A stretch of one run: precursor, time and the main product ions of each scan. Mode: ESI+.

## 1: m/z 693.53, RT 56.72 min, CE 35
{"mass": [339.50, 345.44, 349.27, 363.31, 364.30, 437.39, 439.49, 495.40, 505.51, 506.67, 521.87, 564.54, 579.66, 595.66, 596.74, 606.54, 613.34, 619.61, 630.56, 631.47, 635.67, 648.73, 649.54, 658.59, 675.62, 676.59, 677.54, 678.78],
 "abundance": [10, 12, 8, 100, 25, 24, 9, 8, 7, 17, 15, 8, 10, 9, 10, 9, 29, 13, 16, 20, 8, 37, 33, 8, 66, 37, 22, 12]}

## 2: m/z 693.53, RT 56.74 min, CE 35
{"mass": [363.47, 463.37, 491.40, 519.49, 570.53, 576.52, 577.68, 578.66, 589.32, 591.35, 606.93, 611.57, 613.25, 616.57, 629.28, 630.22, 631.54, 632.53, 633.60, 647.33, 648.21, 649.44, 673.41, 674.59, 675.46, 676.52, 677.49, 691.62],
 "abundance": [39, 20, 21, 35, 26, 19, 49, 27, 26, 29, 28, 33, 48, 20, 64, 35, 41, 34, 26, 68, 23, 55, 59, 100, 57, 23, 81, 25]}

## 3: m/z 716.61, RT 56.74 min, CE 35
{"mass": [341.26, 575.56, 635.66, 653.39],
 "abundance": [2, 4, 4, 100]}

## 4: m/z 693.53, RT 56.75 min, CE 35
{"mass": [351.27, 363.22, 364.39, 365.21, 393.33, 417.18, 449.27, 505.37, 523.40, 563.32, 574.94, 575.57, 597.55, 609.53, 613.45, 614.51, 621.51, 623.48, 631.46, 632.55, 635.65, 637.70, 648.85, 650.03, 664.75, 676.65, 677.57, 678.69],
 "abundance": [4, 14, 6, 6, 5, 5, 6, 6, 4, 4, 6, 20, 92, 8, 27, 16, 4, 4, 26, 11, 4, 4, 9, 9, 4, 21, 100, 6]}

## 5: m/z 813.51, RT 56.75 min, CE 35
{"mass": [519.38, 520.46, 535.36, 536.39, 651.47],
 "abundance": [100, 3, 95, 3, 2]}

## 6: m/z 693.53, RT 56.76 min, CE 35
{"mass": [363.33, 364.42, 367.36, 381.23, 423.35, 437.26, 442.30, 464.48, 465.40, 496.38, 514.45, 521.70, 523.67, 563.56, 573.66, 608.92, 612.37, 613.66, 630.68, 631.74, 633.75, 647.75, 649.19, 650.14, 675.55, 676.55, 677.77, 678.74],
 "abundance": [100, 24, 9, 17, 15, 19, 9, 9, 7, 10, 8, 18, 8, 7, 12, 9, 14, 59, 14, 24, 9, 15, 27, 9, 63, 32, 39, 12]}

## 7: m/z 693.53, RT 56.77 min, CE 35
{"mass": [363.37, 409.27, 413.36, 437.38, 463.10, 477.01, 505.39, 519.52, 577.52, 595.53, 603.80, 611.05, 612.94, 613.62, 629.28, 630.32, 631.53, 632.39, 646.98, 647.96, 649.60, 657.62, 673.20, 674.51, 675.48, 676.65, 677.57, 691.62],
 "abundance": [35, 20, 32, 26, 19, 21, 31, 39, 28, 23, 23, 37, 43, 41, 86, 33, 71, 19, 61, 31, 57, 28, 35, 32, 100, 51, 46, 18]}

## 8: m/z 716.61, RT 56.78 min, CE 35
{"mass": [341.41, 575.57, 635.56, 652.88, 653.50],
 "abundance": [2, 5, 6, 12, 100]}

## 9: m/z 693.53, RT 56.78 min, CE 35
{"mass": [311.33, 351.27, 363.43, 364.39, 365.39, 421.30, 425.27, 439.52, 443.30, 523.43, 562.81, 575.59, 595.47, 597.47, 609.47, 613.44, 614.41, 631.40, 632.73, 634.94, 635.69, 637.73, 648.90, 649.56, 650.35, 676.48, 677.58, 678.70],
 "abundance": [4, 5, 13, 11, 15, 4, 4, 4, 5, 4, 4, 15, 4, 71, 4, 37, 14, 20, 8, 5, 4, 5, 13, 23, 8, 26, 100, 5]}

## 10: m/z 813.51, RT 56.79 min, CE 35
{"mass": [317.39, 519.45, 520.49, 535.31, 536.53, 651.50],
 "abundance": [2, 92, 2, 100, 2, 2]}

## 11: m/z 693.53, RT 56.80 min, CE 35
{"mass": [249.22, 277.32, 294.37, 310.55, 351.42, 363.40, 364.49, 381.45, 410.46, 437.58, 451.41, 465.60, 505.55, 564.11, 574.59, 577.30, 595.53, 596.61, 613.32, 630.37, 631.51, 636.28, 648.12, 649.46, 663.25, 675.62, 676.53, 677.47],
 "abundance": [11, 15, 11, 18, 14, 98, 17, 17, 11, 12, 11, 28, 14, 16, 18, 11, 15, 17, 100, 22, 53, 12, 24, 82, 14, 80, 72, 39]}

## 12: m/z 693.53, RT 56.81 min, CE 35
{"mass": [337.44, 341.31, 363.41, 365.48, 367.08, 373.05, 413.14, 435.37, 519.40, 529.42, 560.96, 573.42, 577.92, 611.08, 613.50, 628.65, 629.41, 630.46, 631.44, 634.07, 645.82, 647.66, 648.57, 649.50, 674.04, 675.41, 676.42, 677.54],
 "abundance": [18, 13, 22, 15, 11, 17, 20, 20, 15, 14, 16, 15, 14, 43, 40, 32, 46, 20, 48, 11, 12, 37, 14, 28, 37, 65, 34, 100]}

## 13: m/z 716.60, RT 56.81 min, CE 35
{"mass": [575.63, 635.55, 652.88, 653.49],
 "abundance": [5, 5, 16, 100]}

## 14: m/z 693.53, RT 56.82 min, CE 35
{"mass": [351.35, 363.32, 364.33, 365.36, 417.39, 438.25, 443.38, 447.32, 465.35, 467.64, 547.84, 551.45, 575.46, 597.42, 609.52, 612.81, 613.46, 614.51, 623.47, 631.40, 632.40, 637.43, 649.24, 650.26, 661.20, 663.64, 677.41, 678.29],
 "abundance": [3, 7, 6, 5, 3, 3, 6, 3, 4, 4, 3, 3, 15, 64, 7, 5, 36, 16, 4, 16, 6, 6, 18, 9, 4, 4, 100, 6]}

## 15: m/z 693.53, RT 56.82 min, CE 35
{"mass": [277.19, 309.17, 337.35, 351.41, 363.37, 364.43, 369.50, 381.27, 409.30, 437.56, 451.11, 505.33, 519.71, 521.38, 539.32, 545.55, 551.53, 595.60, 606.16, 613.31, 630.39, 631.46, 633.65, 648.68, 649.48, 675.57, 676.52, 677.74],
 "abundance": [7, 6, 8, 7, 89, 11, 6, 7, 9, 13, 6, 12, 6, 7, 6, 9, 7, 17, 7, 100, 9, 20, 15, 25, 14, 42, 36, 13]}

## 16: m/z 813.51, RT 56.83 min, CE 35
{"mass": [519.37, 520.40, 535.41, 536.48, 651.60],
 "abundance": [84, 3, 100, 4, 3]}

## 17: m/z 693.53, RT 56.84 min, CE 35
{"mass": [337.65, 351.41, 363.25, 413.36, 435.33, 449.38, 503.57, 519.43, 520.38, 549.48, 560.94, 577.53, 595.58, 613.52, 629.54, 630.46, 631.52, 633.40, 646.50, 647.51, 648.44, 649.27, 673.64, 674.56, 675.40, 676.48, 677.67, 691.61],
 "abundance": [22, 17, 33, 18, 25, 17, 35, 25, 16, 24, 17, 30, 16, 100, 51, 14, 52, 13, 13, 56, 38, 48, 37, 18, 48, 18, 64, 18]}

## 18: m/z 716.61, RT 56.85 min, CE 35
{"mass": [575.62, 635.62, 653.39],
 "abundance": [4, 4, 100]}

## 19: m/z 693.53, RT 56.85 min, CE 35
{"mass": [321.38, 337.35, 351.12, 363.27, 364.33, 365.42, 375.52, 399.25, 439.26, 443.38, 505.30, 553.73, 575.56, 581.47, 597.56, 609.57, 613.46, 614.59, 623.52, 631.45, 632.50, 635.54, 649.23, 650.55, 663.52, 676.51, 677.58, 678.73],
 "abundance": [4, 3, 10, 10, 7, 11, 5, 4, 3, 3, 4, 7, 12, 5, 61, 6, 42, 23, 8, 25, 9, 6, 11, 7, 4, 18, 100, 7]}

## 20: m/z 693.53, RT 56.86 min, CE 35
{"mass": [277.30, 337.44, 351.28, 363.41, 364.51, 437.38, 438.78, 464.91, 496.24, 506.47, 514.45, 519.59, 538.64, 574.80, 595.58, 613.04, 613.67, 631.39, 634.17, 635.02, 648.76, 649.77, 650.64, 663.35, 665.70, 675.63, 676.65, 677.77],
 "abundance": [9, 11, 28, 69, 23, 9, 10, 16, 12, 16, 7, 7, 9, 8, 7, 29, 100, 19, 18, 12, 21, 17, 10, 9, 7, 54, 42, 66]}

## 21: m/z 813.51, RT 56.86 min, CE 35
{"mass": [317.33, 519.38, 520.36, 521.52, 533.51, 535.37, 536.33, 651.73],
 "abundance": [2, 95, 3, 2, 2, 100, 4, 2]}

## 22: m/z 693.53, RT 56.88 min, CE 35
{"mass": [363.47, 413.46, 435.21, 436.26, 491.61, 503.52, 505.43, 517.46, 519.34, 561.55, 591.60, 596.43, 610.75, 612.73, 613.57, 628.60, 629.43, 630.36, 631.25, 646.45, 647.45, 649.54, 673.62, 674.45, 675.52, 676.66, 677.65, 691.70],
 "abundance": [72, 31, 41, 19, 39, 23, 37, 44, 39, 17, 23, 24, 18, 27, 100, 31, 30, 28, 35, 18, 20, 45, 35, 47, 88, 60, 67, 25]}

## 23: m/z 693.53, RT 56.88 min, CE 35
{"mass": [259.09, 315.73, 351.26, 363.39, 364.38, 365.48, 443.40, 460.02, 467.26, 535.18, 539.34, 575.57, 597.49, 607.12, 609.75, 613.41, 614.47, 619.38, 621.30, 631.42, 632.51, 637.02, 637.76, 649.54, 650.42, 661.23, 676.68, 677.56],
 "abundance": [7, 5, 7, 13, 8, 9, 10, 5, 11, 7, 5, 16, 82, 5, 8, 57, 30, 5, 16, 31, 16, 7, 9, 19, 5, 11, 11, 100]}

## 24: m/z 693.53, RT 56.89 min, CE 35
{"mass": [337.49, 351.29, 363.18, 364.41, 367.35, 437.40, 490.42, 493.68, 506.37, 521.60, 535.49, 551.78, 561.81, 577.57, 578.25, 589.42, 595.53, 608.84, 613.47, 619.51, 631.45, 637.68, 648.33, 649.45, 666.02, 675.68, 676.64, 677.64],
 "abundance": [8, 20, 93, 13, 8, 12, 6, 6, 7, 13, 8, 6, 10, 6, 11, 13, 19, 7, 100, 18, 31, 6, 11, 25, 6, 60, 51, 17]}

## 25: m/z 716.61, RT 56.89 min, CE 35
{"mass": [575.53, 635.42, 652.76, 653.46],
 "abundance": [6, 4, 11, 100]}

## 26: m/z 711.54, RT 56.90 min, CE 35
{"mass": [426.21, 455.41, 510.26, 511.54, 524.07, 525.43, 538.33, 539.56, 551.73, 552.39, 553.46, 566.29, 567.53, 569.58, 580.34, 581.50, 583.56, 595.53, 599.50, 609.50, 611.64, 623.63, 637.63, 664.65, 665.45, 666.36, 692.76, 693.65],
 "abundance": [9, 14, 12, 11, 14, 9, 14, 16, 10, 10, 13, 18, 11, 10, 16, 15, 9, 14, 13, 22, 14, 27, 8, 9, 47, 10, 30, 100]}

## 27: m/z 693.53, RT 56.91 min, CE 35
{"mass": [229.28, 351.36, 363.45, 364.50, 379.35, 389.55, 435.43, 474.13, 495.32, 504.43, 505.48, 520.62, 547.73, 577.58, 601.60, 613.60, 619.66, 629.67, 633.60, 649.41, 651.91, 655.61, 673.62, 674.73, 675.53, 676.59, 677.56, 691.79],
 "abundance": [18, 36, 94, 18, 33, 27, 21, 20, 20, 27, 22, 21, 24, 21, 18, 69, 38, 46, 24, 49, 32, 24, 37, 46, 50, 26, 100, 21]}

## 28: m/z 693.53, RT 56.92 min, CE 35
{"mass": [337.40, 363.36, 364.33, 365.36, 382.44, 429.34, 443.42, 489.40, 495.44, 539.65, 558.55, 565.27, 575.37, 595.64, 597.53, 609.63, 613.30, 614.32, 621.65, 631.88, 635.42, 637.73, 650.36, 651.47, 661.40, 667.69, 676.68, 677.61],
 "abundance": [5, 10, 5, 7, 4, 5, 8, 5, 5, 7, 4, 4, 11, 4, 48, 6, 23, 20, 4, 4, 6, 7, 15, 4, 4, 4, 16, 100]}

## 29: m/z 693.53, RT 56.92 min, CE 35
{"mass": [351.61, 363.27, 364.25, 431.30, 437.58, 465.61, 477.60, 507.45, 525.52, 531.85, 533.60, 564.43, 605.48, 608.42, 613.53, 616.76, 618.31, 620.56, 631.12, 631.88, 632.78, 633.59, 635.30, 649.11, 649.95, 675.56, 676.58, 677.63],
 "abundance": [13, 100, 22, 15, 9, 10, 9, 15, 13, 8, 16, 10, 17, 9, 24, 12, 9, 15, 10, 8, 12, 22, 13, 35, 8, 54, 41, 21]}

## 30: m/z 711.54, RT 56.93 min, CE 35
{"mass": [426.32, 453.39, 455.36, 482.26, 496.42, 510.27, 511.43, 524.48, 525.53, 538.18, 539.48, 552.24, 553.48, 566.29, 567.46, 580.38, 581.42, 583.58, 594.23, 595.49, 597.55, 609.42, 611.61, 623.53, 637.47, 665.31, 692.83, 693.62],
 "abundance": [10, 9, 10, 11, 7, 10, 10, 10, 11, 16, 20, 13, 16, 15, 12, 14, 14, 8, 9, 16, 8, 16, 11, 27, 7, 16, 36, 100]}

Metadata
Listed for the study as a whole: Medicago truncatula, blank sample
Mass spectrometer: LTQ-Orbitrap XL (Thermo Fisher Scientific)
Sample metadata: organism: Medicago truncatula; tissue: shoot; cultivar: Jemalong A17
Study: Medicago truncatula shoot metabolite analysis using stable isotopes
